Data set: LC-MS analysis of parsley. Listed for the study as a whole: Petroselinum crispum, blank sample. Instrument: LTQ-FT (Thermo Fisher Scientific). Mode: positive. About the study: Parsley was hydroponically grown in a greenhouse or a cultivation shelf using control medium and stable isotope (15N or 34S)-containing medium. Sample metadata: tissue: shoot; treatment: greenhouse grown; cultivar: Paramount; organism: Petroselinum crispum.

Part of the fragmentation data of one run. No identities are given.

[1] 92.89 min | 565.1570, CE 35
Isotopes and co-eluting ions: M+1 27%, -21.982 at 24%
> 271.0184 100
> 309.1833 2
> 316.9625 1
> 319.2451 1
> 393.0206 2
> 395.2763 1
> 403.0761 3
> 433.0088 38
> 435.0579 3
> 475.1738 1
> 476.8981 1
> 477.5623 1
> 491.4927 1
> 505.4014 4
> 519.2859 1
> 546.2830 4
> 547.3596 5

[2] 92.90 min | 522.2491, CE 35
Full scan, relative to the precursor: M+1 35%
> 151.1429 4
> 154.9396 4
> 172.8735 4
> 184.0395 45
> 194.1714 4
> 224.0706 4
> 229.0186 9
> 261.2007 5
> 270.2939 5
> 283.2145 5
> 319.6681 6
> 337.2841 11
> 340.0370 6
> 342.3012 5
> 350.2527 4
> 353.3743 6
> 355.2907 11
> 365.3611 5
> 379.4008 14
> 402.2008 12
> 405.3574 15
> 406.4060 8
> 410.2349 8
> 412.8625 4
> 432.2839 13
> 434.1978 9
> 444.1655 5
> 447.1305 4
> 448.4060 6
> 449.3464 5
> 467.3214 4
> 476.2690 11
> 491.0298 5
> 503.5939 40
> 504.3441 100
> 505.1654 87

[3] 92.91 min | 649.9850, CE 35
> 250.0941 10
> 252.2211 7
> 255.2754 10
> 270.9790 13
> 291.1808 7
> 311.0709 10
> 313.1707 7
> 341.0610 11
> 355.3113 9
> 357.4000 8
> 397.3184 7
> 403.0966 18
> 441.4171 13
> 443.4902 6
> 458.3277 8
> 475.0380 6
> 481.1584 8
> 489.2115 9
> 491.3893 6
> 499.2053 7
> 501.2530 11
> 517.3477 15
> 519.3217 16
> 520.2415 10
> 531.4362 7
> 535.3928 8
> 557.3800 7
> 561.2122 12
> 575.4180 10
> 585.3073 8
> 589.4561 24
> 593.3767 12
> 603.4286 8
> 605.6971 7
> 631.3254 100
> 632.6393 16

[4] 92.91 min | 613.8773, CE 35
> 233.1458 17
> 239.1182 25
> 263.3151 28
> 265.2469 18
> 282.1163 13
> 295.2786 39
> 296.2177 29
> 310.3329 13
> 311.2444 31
> 323.1436 19
> 332.3293 15
> 341.2617 15
> 351.0312 36
> 353.1844 40
> 365.0201 22
> 423.3821 35
> 428.9290 31
> 437.8542 17
> 465.4642 13
> 478.3966 12
> 479.2985 16
> 481.3281 19
> 495.1951 17
> 501.5428 13
> 509.2806 20
> 511.4990 17
> 525.7501 26
> 537.5377 25
> 539.3791 18
> 540.3096 21
> 541.6392 18
> 546.4005 13
> 553.3109 38
> 577.1567 24
> 595.3295 100
> 596.2916 63

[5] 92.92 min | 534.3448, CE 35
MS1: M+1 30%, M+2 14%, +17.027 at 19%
> 224.1036 15
> 262.1181 14
> 263.2143 13
> 265.0163 12
> 268.2205 14
> 306.7927 22
> 325.8041 13
> 332.3018 19
> 356.2455 61
> 377.2784 17
> 379.3580 19
> 382.0361 22
> 383.0161 12
> 396.2236 11
> 399.1498 14
> 401.2136 34
> 403.2442 18
> 408.1760 19
> 418.3390 20
> 433.4432 19
> 434.2394 24
> 436.4738 14
> 460.3619 49
> 470.7120 11
> 472.9595 59
> 474.3672 31
> 476.4095 40
> 480.3552 19
> 488.4506 12
> 490.3592 27
> 492.4064 14
> 499.4274 13
> 515.3955 23
> 516.3795 100
> 517.3327 24
> 518.8314 13

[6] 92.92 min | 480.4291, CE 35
> 148.9998 3
> 181.1217 3
> 183.0497 5
> 188.7755 2
> 215.1496 3
> 263.1522 6
> 267.8888 3
> 283.8307 4
> 287.1012 4
> 303.0017 2
> 319.2617 6
> 321.3229 9
> 335.3160 8
> 336.3789 6
> 340.1859 3
> 341.2121 8
> 351.3105 4
> 353.2971 2
> 357.7490 3
> 373.3497 6
> 378.3448 3
> 393.4342 4
> 405.3897 6
> 408.7378 6
> 417.2788 5
> 420.8993 19
> 422.3664 10
> 423.4382 12
> 437.2647 11
> 438.3465 6
> 442.3336 7
> 445.5228 4
> 452.1841 18
> 453.1802 3
> 462.5515 100
> 463.5279 4

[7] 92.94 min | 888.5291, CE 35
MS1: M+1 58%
> 279.2873 6
> 369.0589 14
> 380.7495 13
> 418.2880 6
> 442.0977 9
> 463.3885 9
> 473.6759 18
> 488.5635 16
> 519.7253 11
> 529.3480 100
> 542.2899 17
> 542.9325 8
> 562.5172 7
> 585.4800 12
> 600.4899 11
> 609.3204 11
> 632.7231 13
> 639.4798 7
> 655.5958 18
> 660.4839 15
> 673.3261 29
> 690.4080 5
> 691.5999 23
> 706.7226 11
> 720.1063 9
> 727.2417 5
> 734.7075 31
> 754.9490 6
> 758.0424 11
> 788.7828 12
> 814.3803 17
> 827.8460 9
> 844.3777 13
> 870.3904 15

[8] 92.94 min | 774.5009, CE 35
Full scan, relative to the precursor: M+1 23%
> 221.1670 44
> 240.9498 32
> 243.1794 25
> 269.9081 41
> 298.3481 29
> 343.2834 23
> 371.0404 23
> 378.1349 41
> 381.2338 20
> 404.9343 20
> 422.1008 39
> 427.3394 24
> 441.4094 23
> 491.3413 34
> 493.4703 29
> 517.9725 19
> 544.4924 34
> 545.5769 41
> 558.2281 47
> 563.3182 26
> 589.6627 48
> 590.6985 19
> 621.0101 33
> 639.3389 25
> 643.6237 27
> 647.2940 19
> 669.9472 23
> 700.2123 16
> 728.4460 100
> 729.5417 24
> 730.4825 29
> 736.5865 25
> 739.7686 26
> 744.4258 22
> 745.2329 52
> 756.3555 36

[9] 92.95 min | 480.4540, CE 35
> 153.9638 6
> 169.1315 7
> 181.0479 5
> 209.2382 16
> 210.9317 4
> 239.0923 5
> 247.1292 6
> 248.3059 6
> 277.2103 5
> 279.1372 9
> 296.6992 15
> 310.2188 6
> 319.1260 14
> 322.1002 7
> 327.8750 7
> 334.3801 5
> 350.3474 22
> 368.1596 7
> 375.8815 9
> 393.2604 9
> 408.9112 7
> 411.2131 5
> 419.1015 4
> 420.8631 20
> 423.3897 12
> 429.0908 5
> 430.9943 9
> 434.2154 22
> 436.2215 13
> 439.4205 8
> 444.0489 4
> 444.7002 14
> 449.3325 8
> 461.5092 16
> 462.2356 100
> 463.3060 34

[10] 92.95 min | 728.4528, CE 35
> 235.2072 25
> 239.1399 18
> 271.2979 13
> 275.0262 12
> 294.2924 17
> 299.1809 28
> 303.3177 17
> 317.2084 18
> 318.2177 15
> 332.3585 18
> 382.4662 12
> 426.4849 15
> 459.2578 16
> 461.5402 29
> 513.5549 38
> 531.3017 100
> 549.3377 43
> 550.5430 30
> 557.3833 18
> 559.1857 17
> 592.5836 16
> 599.5452 50
> 607.3902 13
> 615.6978 30
> 625.7776 14
> 640.5920 16
> 661.8336 16
> 662.6959 17
> 672.6442 17
> 675.2187 44
> 679.7929 32
> 684.0411 21
> 693.5563 27
> 697.5191 27
> 710.1774 98
> 711.3720 43

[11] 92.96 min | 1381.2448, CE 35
> 537.9605 25
> 792.0605 100
> 1316.6729 59

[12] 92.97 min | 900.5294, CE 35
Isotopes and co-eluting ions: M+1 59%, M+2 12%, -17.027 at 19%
> 333.2746 53
> 403.3504 26
> 437.3256 30
> 467.9276 10
> 487.5084 14
> 495.2727 24
> 603.5067 29
> 605.3054 26
> 624.4899 22
> 640.0757 11
> 676.5608 27
> 706.4643 14
> 718.5284 39
> 720.2443 92
> 738.3715 100
> 755.3276 45
> 759.2783 35
> 764.4419 17
> 769.4536 38
> 787.7564 27
> 799.9848 18
> 816.8207 44
> 839.3491 40
> 840.2172 26
> 846.4542 37
> 854.4214 35
> 881.6844 53
> 883.1121 84

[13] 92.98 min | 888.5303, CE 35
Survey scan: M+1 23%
> 281.2701 10
> 283.3095 9
> 333.1590 10
> 437.2455 11
> 446.1725 17
> 467.2479 24
> 487.3086 22
> 488.1380 15
> 501.3499 13
> 529.4092 100
> 554.2074 15
> 559.9128 14
> 592.2389 17
> 595.3300 10
> 635.5344 7
> 640.3328 7
> 655.4423 20
> 671.6367 7
> 673.2767 19
> 681.8616 8
> 723.9580 7
> 733.6066 33
> 767.6318 15
> 777.1834 17
> 782.1464 10
> 787.6266 7
> 793.5517 14
> 803.2496 18
> 809.8397 12
> 825.6672 10
> 828.2416 11
> 829.0377 15
> 829.8264 11
> 833.2396 8
> 844.6768 7
> 850.0922 15

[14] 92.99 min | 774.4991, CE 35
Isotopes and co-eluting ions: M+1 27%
> 352.1731 21
> 357.2805 14
> 366.9790 38
> 400.8884 32
> 437.7052 18
> 449.3411 12
> 454.9659 32
> 476.9684 26
> 478.5032 28
> 481.0940 29
> 484.7960 31
> 496.4479 24
> 505.3095 18
> 514.6846 12
> 518.3277 26
> 529.6938 45
> 538.2724 30
> 545.9155 88
> 559.3227 40
> 583.1754 16
> 586.9584 13
> 594.4676 22
> 612.5475 21
> 618.5952 41
> 640.6748 36
> 646.4689 21
> 684.6469 37
> 685.4586 13
> 698.9986 13
> 703.3820 32
> 714.4142 100
> 720.2994 19
> 731.3906 20
> 739.2769 24
> 756.5146 23
> 758.1728 15

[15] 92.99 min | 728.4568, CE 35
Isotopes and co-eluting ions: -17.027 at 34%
> 277.1143 15
> 278.2726 20
> 283.1284 22
> 298.3006 38
> 317.1852 29
> 342.9535 17
> 421.1827 19
> 422.3740 15
> 447.8206 24
> 456.6731 15
> 477.1653 19
> 491.3377 17
> 513.3246 68
> 522.4480 18
> 531.4808 100
> 538.7433 22
> 547.1121 27
> 555.2468 17
> 589.7621 15
> 591.5226 27
> 595.5272 21
> 599.8277 21
> 601.4908 19
> 611.3625 19
> 617.0078 16
> 636.1509 17
> 651.2742 52
> 656.7413 55
> 673.4591 35
> 674.3094 17
> 675.4191 37
> 682.1544 40
> 685.5211 19
> 709.7697 47
> 710.5645 62
> 711.6052 37

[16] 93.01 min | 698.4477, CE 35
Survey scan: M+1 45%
> 208.9469 14
> 236.8381 15
> 255.1369 18
> 300.1768 12
> 319.3888 11
> 351.0579 19
> 373.9320 13
> 397.2307 30
> 408.4376 14
> 419.0345 16
> 443.1381 18
> 455.1528 18
> 459.4020 22
> 483.4158 14
> 497.3351 17
> 499.2886 13
> 502.4967 100
> 507.2014 21
> 511.2698 10
> 541.4131 19
> 542.5874 14
> 549.4253 21
> 555.4075 14
> 567.4446 15
> 599.4520 18
> 611.4673 31
> 627.3170 37
> 639.4124 31
> 646.3868 29
> 653.4187 29
> 655.8640 14
> 663.7827 17
> 664.5603 12
> 667.6824 21
> 680.6641 26
> 681.6223 51

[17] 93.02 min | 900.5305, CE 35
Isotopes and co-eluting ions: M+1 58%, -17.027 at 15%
> 271.3272 20
> 296.3629 78
> 337.2493 22
> 388.9369 21
> 405.3917 27
> 432.2119 22
> 461.3156 12
> 480.3738 18
> 506.8118 11
> 528.2805 37
> 530.8350 14
> 536.0630 18
> 550.2537 100
> 566.4095 40
> 575.3636 31
> 577.1175 15
> 637.1840 47
> 646.6736 28
> 647.3133 20
> 678.1856 84
> 720.5464 18
> 736.5025 17
> 768.0368 54
> 770.8169 20
> 838.4847 38
> 840.9548 30
> 856.7959 16
> 868.2437 89
> 882.4537 53
> 883.4636 47

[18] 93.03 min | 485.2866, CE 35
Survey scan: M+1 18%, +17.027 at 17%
> 160.9297 15
> 193.1562 8
> 213.9431 8
> 247.0815 10
> 255.1903 18
> 265.1284 9
> 267.0546 27
> 270.9627 11
> 281.0686 17
> 295.0107 17
> 297.0416 18
> 311.1450 15
> 313.0598 27
> 321.0061 21
> 325.2190 24
> 327.0456 9
> 337.1534 11
> 340.9332 26
> 343.3807 16
> 353.1476 8
> 354.9471 24
> 369.3268 22
> 375.4408 13
> 377.2191 21
> 384.0141 46
> 397.2164 48
> 399.3293 14
> 411.1633 30
> 425.3787 33
> 427.3217 23
> 432.1291 8
> 441.3792 12
> 449.0684 8
> 455.2272 14
> 467.3324 100
> 476.2290 10

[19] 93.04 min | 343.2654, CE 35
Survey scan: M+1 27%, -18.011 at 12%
> 108.9978 2
> 111.0312 2
> 123.0647 5
> 130.9744 2
> 136.9426 4
> 149.1571 2
> 156.9703 1
> 161.1100 1
> 162.9388 2
> 174.9360 4
> 179.1370 2
> 189.0759 1
> 206.9628 1
> 211.2674 1
> 241.1277 1
> 247.1937 4
> 249.1870 3
> 254.9780 2
> 260.9846 1
> 266.1960 1
> 269.0434 3
> 271.2042 1
> 273.1895 1
> 301.2234 11
> 307.1574 7
> 308.2749 1
> 311.0499 2
> 314.3336 1
> 324.2148 8
> 325.3296 100

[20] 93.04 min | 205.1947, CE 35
> 67.0037 1
> 68.9137 1
> 78.9878 1
> 81.0265 6
> 82.9995 1
> 93.0189 4
> 94.9693 28
> 97.0695 3
> 107.0327 9
> 109.0848 36
> 111.0454 4
> 120.9925 40
> 123.1245 21
> 135.0941 54
> 149.0432 100
> 163.0446 22
> 177.1399 6
> 187.0217 3

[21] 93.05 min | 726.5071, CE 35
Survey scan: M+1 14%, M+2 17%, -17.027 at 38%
> 247.2903 26
> 266.3170 20
> 267.2853 17
> 305.1341 13
> 325.1547 38
> 337.6980 20
> 343.0442 17
> 363.2817 18
> 371.3535 18
> 378.8207 13
> 392.2297 13
> 397.0118 22
> 436.8024 18
> 446.2361 19
> 452.1788 38
> 464.0629 15
> 482.2615 24
> 491.2682 14
> 508.0244 15
> 534.4171 12
> 560.5381 13
> 583.4361 18
> 584.5745 26
> 596.4488 16
> 597.5036 100
> 621.3284 26
> 638.3080 36
> 639.2642 43
> 647.6093 19
> 662.4079 24
> 667.3414 16
> 681.8161 21
> 691.4324 41
> 695.3443 69
> 708.4340 51
> 709.2940 94

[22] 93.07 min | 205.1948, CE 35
> 78.8963 1
> 81.0268 7
> 82.9906 1
> 93.0004 2
> 94.9470 28
> 97.0046 2
> 107.0215 12
> 109.0011 43
> 111.0552 3
> 120.9820 36
> 123.0895 21
> 135.0779 52
> 137.0984 1
> 147.1590 1
> 149.0839 100
> 163.1693 23
> 177.0210 5
> 187.1479 3

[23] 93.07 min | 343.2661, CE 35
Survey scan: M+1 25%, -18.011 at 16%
> 108.9894 5
> 111.0796 2
> 123.1282 4
> 137.0518 4
> 147.0695 2
> 151.0721 1
> 161.1225 1
> 163.0185 1
> 171.0398 1
> 172.9510 1
> 175.0389 3
> 193.1075 1
> 203.1358 1
> 249.2802 4
> 280.2906 1
> 284.3496 2
> 296.3710 3
> 297.3331 1
> 301.3338 8
> 307.3616 6
> 325.2428 100
> 326.1662 4

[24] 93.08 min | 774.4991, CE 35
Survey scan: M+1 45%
> 305.0480 20
> 349.1712 31
> 355.0074 18
> 364.8802 17
> 375.1940 33
> 383.3098 25
> 385.0590 35
> 408.8663 35
> 425.2787 28
> 426.9782 31
> 433.1138 39
> 435.4625 32
> 439.6508 19
> 529.4206 63
> 540.1553 37
> 545.2532 20
> 546.3961 25
> 575.2885 18
> 585.3799 56
> 587.2999 45
> 602.4575 18
> 605.0212 22
> 612.8864 17
> 623.2889 43
> 641.6156 23
> 657.5359 52
> 659.2662 17
> 661.5778 19
> 702.2964 18
> 705.1895 17
> 706.6166 39
> 715.2292 62
> 717.5473 32
> 729.4921 49
> 731.2704 37
> 757.4265 100

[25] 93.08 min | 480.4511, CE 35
> 149.0091 12
> 149.8972 13
> 153.1552 10
> 157.1936 7
> 201.0055 36
> 244.2901 10
> 255.1424 12
> 317.3349 12
> 319.1100 10
> 321.2561 24
> 322.3733 17
> 333.2504 15
> 334.2611 15
> 339.3021 6
> 346.0496 6
> 352.3936 8
> 366.1746 10
> 378.3448 12
> 381.3721 7
> 381.9772 9
> 392.3520 12
> 410.8918 22
> 420.2705 35
> 421.3066 10
> 422.2371 34
> 424.1507 7
> 426.4583 10
> 431.1073 14
> 433.9696 14
> 437.2090 18
> 439.3011 9
> 440.6896 6
> 445.2326 19
> 453.4935 7
> 462.1606 100
> 463.4636 11

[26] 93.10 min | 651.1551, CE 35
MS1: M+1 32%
> 271.0450 100
> 313.0719 1
> 402.9808 2
> 433.1333 6
> 475.1091 3
> 501.3478 1
> 519.1406 64
> 565.1193 5
> 632.3437 2
> 633.5088 2

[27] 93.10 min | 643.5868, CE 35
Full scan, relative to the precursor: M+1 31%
> 237.2477 22
> 251.1297 40
> 280.1441 23
> 285.2969 15
> 317.1590 12
> 327.2968 14
> 337.3408 38
> 340.2594 20
> 347.2507 26
> 381.3086 13
> 399.0958 19
> 411.4669 19
> 427.1526 15
> 440.3815 23
> 443.4467 27
> 449.2260 19
> 453.3181 40
> 469.3930 25
> 483.2399 18
> 511.1451 29
> 513.3035 20
> 533.7057 17
> 555.3583 33
> 556.6537 17
> 557.3545 25
> 562.4930 13
> 566.4307 23
> 569.6043 24
> 583.5433 19
> 585.4746 24
> 594.5150 21
> 597.4681 21
> 599.2368 19
> 607.4449 62
> 625.4158 100
> 626.5443 62

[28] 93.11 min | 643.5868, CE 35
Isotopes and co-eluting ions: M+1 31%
> 226.7978 27
> 243.2491 23
> 249.0533 21
> 261.2263 19
> 294.1865 21
> 307.0633 76
> 309.1987 17
> 315.9703 20
> 323.8585 18
> 337.3405 24
> 371.2872 65
> 383.1842 26
> 398.2232 39
> 402.3256 25
> 412.3698 22
> 422.4508 40
> 424.9540 24
> 437.4383 18
> 440.3008 84
> 441.2983 19
> 454.4658 17
> 482.8907 23
> 493.3066 60
> 505.2710 25
> 507.2682 36
> 553.3328 24
> 562.3466 33
> 577.6118 59
> 579.4340 28
> 585.3808 17
> 587.4659 80
> 599.2974 41
> 609.3589 56
> 610.1105 27
> 626.3765 100
> 627.2422 79

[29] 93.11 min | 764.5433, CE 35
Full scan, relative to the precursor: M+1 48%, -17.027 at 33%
> 295.2196 14
> 312.3483 21
> 313.1584 16
> 328.9180 12
> 333.3665 15
> 358.2280 19
> 434.4108 23
> 445.9756 10
> 453.1563 12
> 461.3226 100
> 483.2850 16
> 507.7105 20
> 509.1520 18
> 519.6633 13
> 520.4407 21
> 521.8760 14
> 535.9922 15
> 547.4024 26
> 598.2952 15
> 602.3997 64
> 610.4634 28
> 618.7931 25
> 620.4968 39
> 634.6741 30
> 701.6379 21
> 704.5031 53
> 705.6370 52
> 718.3134 50
> 727.9770 13
> 728.7715 14
> 732.6462 50
> 734.1600 43
> 735.2175 22
> 746.3486 58
> 747.1342 30
> 747.7624 14

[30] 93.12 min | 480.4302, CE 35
> 142.8794 9
> 181.2019 13
> 196.9064 5
> 204.8710 11
> 223.0000 14
> 224.2754 5
> 249.1295 6
> 256.1023 6
> 268.2981 7
> 270.6972 13
> 297.3549 7
> 308.3297 8
> 315.2275 13
> 319.3188 13
> 320.1224 11
> 323.2947 6
> 332.1153 12
> 336.0390 21
> 348.4308 5
> 350.3066 10
> 377.1214 14
> 378.1996 10
> 392.4724 6
> 395.1881 35
> 406.0370 10
> 418.1075 25
> 420.3768 58
> 421.3800 18
> 422.3555 16
> 423.2495 23
> 432.4845 8
> 435.4419 9
> 444.4924 14
> 459.6656 7
> 462.4323 100
> 463.5414 47

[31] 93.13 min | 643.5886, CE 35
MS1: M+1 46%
> 208.9185 23
> 239.3021 16
> 267.1649 28
> 275.1690 34
> 279.3271 18
> 283.0827 21
> 295.3189 44
> 305.7106 23
> 333.0633 18
> 337.2126 23
> 356.0695 21
> 387.3472 27
> 410.7117 16
> 411.6835 16
> 424.9317 21
> 429.0293 41
> 443.1881 52
> 447.2397 20
> 457.1259 24
> 460.1730 33
> 470.5475 21
> 479.2808 30
> 485.2698 28
> 486.9877 18
> 488.2096 16
> 513.3185 34
> 525.5195 16
> 543.3920 38
> 568.8054 16
> 595.6190 24
> 607.6088 35
> 608.6155 28
> 611.3059 43
> 624.0013 23
> 625.2017 100
> 626.2531 26

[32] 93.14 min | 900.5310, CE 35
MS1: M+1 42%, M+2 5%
> 264.8038 18
> 271.1532 22
> 353.0501 12
> 365.3950 27
> 367.2266 28
> 401.2725 27
> 433.0182 15
> 439.4667 41
> 444.8339 24
> 449.5504 18
> 482.4719 25
> 491.3002 27
> 515.5272 27
> 553.6446 16
> 560.6172 21
> 563.6603 12
> 577.2534 20
> 589.4006 27
> 607.3708 53
> 613.4897 11
> 647.3460 32
> 697.4677 100
> 699.2684 42
> 713.7115 22
> 715.6662 14
> 727.3929 44
> 769.1271 17
> 797.5308 27
> 813.2602 25
> 828.6234 9
> 830.4715 12
> 837.5838 19
> 856.6557 26
> 857.2588 37
> 867.2195 14
> 883.2675 95

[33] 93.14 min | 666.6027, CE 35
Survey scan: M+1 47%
> 271.2625 10
> 274.0878 19
> 285.3095 9
> 287.1215 13
> 321.0020 19
> 333.1912 14
> 367.1755 10
> 383.0648 9
> 403.0588 9
> 409.4024 10
> 462.4266 10
> 481.3969 10
> 497.3162 26
> 499.6998 11
> 504.5079 22
> 514.6861 14
> 522.2214 16
> 525.9997 18
> 536.4207 19
> 550.5381 9
> 552.2629 12
> 554.4982 14
> 562.4922 10
> 578.0921 11
> 603.6613 12
> 604.4686 17
> 606.2784 44
> 608.6156 12
> 609.4772 11
> 619.4108 11
> 623.4755 25
> 631.1601 34
> 632.3391 21
> 635.2361 14
> 648.4760 100
> 649.4093 51

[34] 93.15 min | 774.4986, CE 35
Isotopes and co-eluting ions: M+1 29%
> 269.1354 46
> 281.0017 30
> 282.1364 60
> 285.1879 30
> 325.0041 28
> 379.2557 30
> 404.0532 40
> 407.2228 50
> 421.2628 50
> 449.2088 27
> 453.2055 57
> 469.3531 26
> 477.3388 39
> 482.9715 46
> 513.4033 24
> 519.1537 39
> 535.2529 32
> 545.5465 90
> 561.3533 29
> 567.3864 36
> 569.8071 43
> 585.3520 100
> 589.6695 28
> 601.2023 55
> 603.5618 24
> 629.6003 48
> 645.2761 58
> 669.2328 24
> 671.2678 40
> 679.4254 41
> 690.6354 34
> 717.7989 46
> 732.1757 36
> 737.1996 30
> 756.7520 42
> 757.5532 33

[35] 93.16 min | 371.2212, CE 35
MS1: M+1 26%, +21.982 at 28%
> 121.0132 4
> 139.1229 6
> 156.9152 4
> 166.9107 10
> 179.0450 6
> 187.0693 13
> 189.1022 5
> 211.0140 4
> 220.2096 4
> 221.2641 10
> 223.0793 9
> 239.1847 10
> 244.9904 5
> 253.1337 4
> 254.9281 7
> 265.0924 9
> 269.0316 10
> 283.1205 15
> 294.7312 15
> 297.1653 30
> 309.2393 10
> 311.0929 14
> 312.2097 6
> 313.3763 7
> 315.0738 4
> 325.1713 19
> 326.2770 7
> 329.3218 6
> 335.1284 6
> 339.1744 9
> 341.2053 4
> 352.6641 34
> 353.3941 100
> 354.2532 24
> 355.2177 73
> 362.0421 8

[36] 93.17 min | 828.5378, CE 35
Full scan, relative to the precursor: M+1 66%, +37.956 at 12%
> 349.2135 29
> 365.3572 25
> 429.4027 10
> 483.3190 12
> 489.1976 11
> 502.4809 21
> 517.5251 9
> 519.5048 10
> 548.1085 15
> 557.2840 11
> 616.8338 8
> 625.4360 14
> 632.1094 16
> 637.6204 15
> 639.2388 24
> 655.2010 13
> 661.5197 12
> 667.4402 16
> 671.6146 10
> 673.9522 15
> 681.5084 14
> 693.1578 9
> 695.6736 16
> 699.2440 7
> 703.2269 12
> 731.1088 14
> 739.7338 18
> 742.6392 7
> 743.3105 8
> 755.2072 7
> 767.2855 7
> 771.7872 12
> 796.5897 16
> 797.4222 100
> 811.1714 12
> 811.8008 8

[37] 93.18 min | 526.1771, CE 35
> 165.1361 8
> 177.1524 8
> 197.2402 19
> 211.1100 8
> 212.2555 10
> 226.1703 12
> 250.0630 9
> 256.9161 19
> 293.2212 14
> 298.0826 14
> 298.8454 19
> 326.1840 13
> 346.1491 10
> 353.3141 37
> 355.3645 21
> 357.3739 11
> 361.9943 9
> 366.3915 17
> 367.3853 9
> 368.4199 20
> 380.1953 19
> 436.2084 11
> 446.9297 11
> 462.1509 9
> 466.2915 26
> 468.2082 44
> 477.6621 9
> 479.4872 18
> 481.4151 9
> 489.7796 9
> 494.3894 25
> 497.9505 15
> 507.1381 76
> 508.3542 94
> 509.1855 100
> 516.3546 8

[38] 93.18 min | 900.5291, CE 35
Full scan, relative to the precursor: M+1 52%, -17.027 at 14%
> 271.9431 38
> 429.3540 37
> 435.3810 13
> 453.0381 35
> 457.5449 29
> 475.4357 14
> 492.2519 21
> 501.7567 41
> 511.3071 12
> 527.3943 52
> 529.4595 39
> 555.3068 13
> 573.0554 21
> 585.4974 17
> 607.3246 33
> 627.6470 25
> 637.4589 40
> 649.3560 14
> 657.3954 14
> 658.4542 28
> 659.6216 46
> 671.0585 44
> 673.6451 22
> 710.9432 46
> 717.7436 14
> 760.3741 13
> 769.2651 39
> 784.0444 65
> 801.6403 14
> 827.2944 21
> 841.5187 21
> 843.7062 17
> 855.6984 31
> 857.6583 23
> 869.4076 31
> 883.6335 100

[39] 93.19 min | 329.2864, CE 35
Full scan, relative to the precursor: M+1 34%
> 120.8821 3
> 123.0630 5
> 124.9644 3
> 133.0982 3
> 136.9769 4
> 143.0386 2
> 148.1276 2
> 153.0418 4
> 155.0860 2
> 156.9948 4
> 174.8418 8
> 176.9407 3
> 179.0608 2
> 181.0968 2
> 183.0312 3
> 187.1805 3
> 195.0669 2
> 197.0760 4
> 215.2013 4
> 250.9356 10
> 252.9239 26
> 255.1009 9
> 265.1452 3
> 270.9164 3
> 283.2428 4
> 288.0003 5
> 293.0737 5
> 297.0835 7
> 298.2176 2
> 301.2710 2
> 305.7837 2
> 309.3129 2
> 311.2504 100
> 312.0523 2
> 314.2247 2
> 315.1989 2

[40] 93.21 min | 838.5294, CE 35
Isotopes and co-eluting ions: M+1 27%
> 311.2780 28
> 312.0983 16
> 320.0389 14
> 362.0873 15
> 397.3583 32
> 407.3830 12
> 419.3192 10
> 427.9177 12
> 449.1716 12
> 453.5334 14
> 479.5204 10
> 493.4017 27
> 534.4520 62
> 536.3040 18
> 552.3621 12
> 553.5463 12
> 561.9312 12
> 570.6597 11
> 579.5202 12
> 582.4211 78
> 587.9293 14
> 606.1625 100
> 612.6477 25
> 618.3931 20
> 622.7678 27
> 626.4557 12
> 648.5403 30
> 675.1206 16
> 691.6136 18
> 695.3724 22
> 722.4316 33
> 740.1902 23
> 750.5797 14
> 764.2343 46
> 820.1856 68
> 821.6078 27
